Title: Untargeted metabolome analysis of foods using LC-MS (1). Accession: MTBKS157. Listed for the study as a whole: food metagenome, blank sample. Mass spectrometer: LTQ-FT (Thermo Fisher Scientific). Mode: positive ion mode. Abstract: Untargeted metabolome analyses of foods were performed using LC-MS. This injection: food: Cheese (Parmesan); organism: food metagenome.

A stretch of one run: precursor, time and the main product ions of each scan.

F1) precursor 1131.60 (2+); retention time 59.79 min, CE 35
Mz = { 737.49, 807.48, 1262.12, 1457.18, 1861.48, 1865.05, 1887.73, 1889.01, 1910.95, 1920.29, 1934.24, 1944.15, 1960.84, 1985.77, 1987.37, 1988.62, 1991.79, 1995.91 };
i = { 301, 300, 272, 379, 450, 557, 326, 349, 410, 299, 999, 434, 296, 321, 677, 752, 430, 583 };

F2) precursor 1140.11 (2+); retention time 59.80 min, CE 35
Mz = { 1364.76, 1858.95, 1860.49, 1873.27, 1883.37, 1946.77, 1949.02, 1951.11, 1956.49, 1968.31, 1974.00, 1974.69, 1976.73, 1990.20, 1996.19, 1997.51, 1998.28, 1999.94 };
i = { 137, 116, 105, 131, 172, 429, 131, 214, 583, 588, 282, 169, 101, 999, 767, 215, 841, 159 };

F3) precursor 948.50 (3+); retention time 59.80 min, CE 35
Mz = { 641.34, 792.37, 794.56, 863.45, 867.96, 923.56, 991.17, 1026.48, 1027.11, 1311.23, 1949.69, 1952.21, 1957.01, 1958.20, 1968.60, 1982.11, 1986.02, 1987.86 };
i = { 99, 126, 103, 140, 392, 999, 859, 502, 314, 277, 97, 111, 169, 101, 91, 99, 459, 412 };

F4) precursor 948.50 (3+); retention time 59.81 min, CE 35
Mz = { 934.02, 1060.07, 1873.91, 1879.48, 1883.06, 1912.96, 1924.72, 1942.80, 1951.85, 1953.30, 1965.96, 1976.45, 1977.47, 1981.46, 1982.73, 1987.35, 1994.15, 1994.97 };
i = { 475, 379, 492, 512, 999, 699, 754, 811, 469, 678, 537, 780, 512, 386, 740, 953, 890, 593 };

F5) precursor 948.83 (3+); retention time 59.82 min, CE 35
Mz = { 792.43, 923.50, 991.04, 1026.52, 1310.98, 1910.12, 1915.70, 1925.57, 1932.83, 1958.99, 1968.64, 1969.34, 1974.21, 1982.95, 1986.87, 1990.08, 1991.43, 1995.52 };
i = { 250, 825, 232, 275, 238, 999, 461, 295, 338, 290, 669, 519, 867, 615, 251, 670, 327, 344 };

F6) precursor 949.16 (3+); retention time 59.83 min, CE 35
Mz = { 792.46, 863.41, 868.01, 868.68, 923.59, 991.22, 1026.73, 1148.46, 1311.42, 1896.80, 1898.90, 1957.22, 1968.66, 1977.44, 1981.13, 1987.61, 1989.82, 1993.39 };
i = { 123, 64, 176, 92, 441, 390, 498, 69, 269, 107, 79, 144, 136, 106, 89, 124, 999, 77 };

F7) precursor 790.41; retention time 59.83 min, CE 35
Mz = { 497.94, 544.30, 545.26 };
i = { 41, 338, 999 };

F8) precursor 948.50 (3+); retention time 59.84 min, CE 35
Mz = { 919.64, 1072.12, 1861.50, 1910.96, 1916.28, 1932.80, 1950.71, 1952.72, 1960.27, 1964.94, 1966.86, 1976.11, 1978.19, 1981.82, 1988.77, 1991.95, 1998.82, 1999.79 };
i = { 74, 77, 368, 70, 132, 694, 165, 338, 330, 156, 999, 71, 72, 133, 92, 116, 77, 715 };

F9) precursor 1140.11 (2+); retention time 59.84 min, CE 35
Mz = { 1899.52, 1915.12, 1927.92, 1932.01, 1933.61, 1937.69, 1938.34, 1950.91, 1971.37, 1972.01, 1976.65, 1978.92, 1980.73, 1985.34, 1986.59, 1988.16, 1993.74, 1998.49 };
i = { 559, 999, 112, 148, 130, 305, 455, 147, 648, 340, 639, 320, 133, 365, 720, 236, 463, 109 };

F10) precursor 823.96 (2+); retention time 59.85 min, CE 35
Mz = { 583.44, 715.88, 725.00, 765.27, 774.31, 792.99, 794.52, 806.59, 809.29, 815.15, 919.94, 922.56, 939.65, 945.63, 976.70, 1023.62, 1064.67, 1252.68 };
i = { 574, 244, 699, 199, 999, 312, 210, 481, 470, 245, 222, 449, 313, 273, 201, 195, 714, 652 };

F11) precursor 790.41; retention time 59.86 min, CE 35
Mz = { 544.23, 545.27 };
i = { 282, 999 };

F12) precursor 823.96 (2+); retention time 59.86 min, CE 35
Mz = { 496.50, 583.47, 626.58, 682.46, 724.94, 725.57, 765.57, 774.53, 806.38, 850.05, 922.50, 965.48, 1023.69, 1064.63, 1065.70, 1151.57, 1252.61, 1253.63 };
i = { 72, 286, 64, 124, 236, 98, 195, 999, 92, 81, 257, 132, 71, 356, 92, 131, 160, 67 };
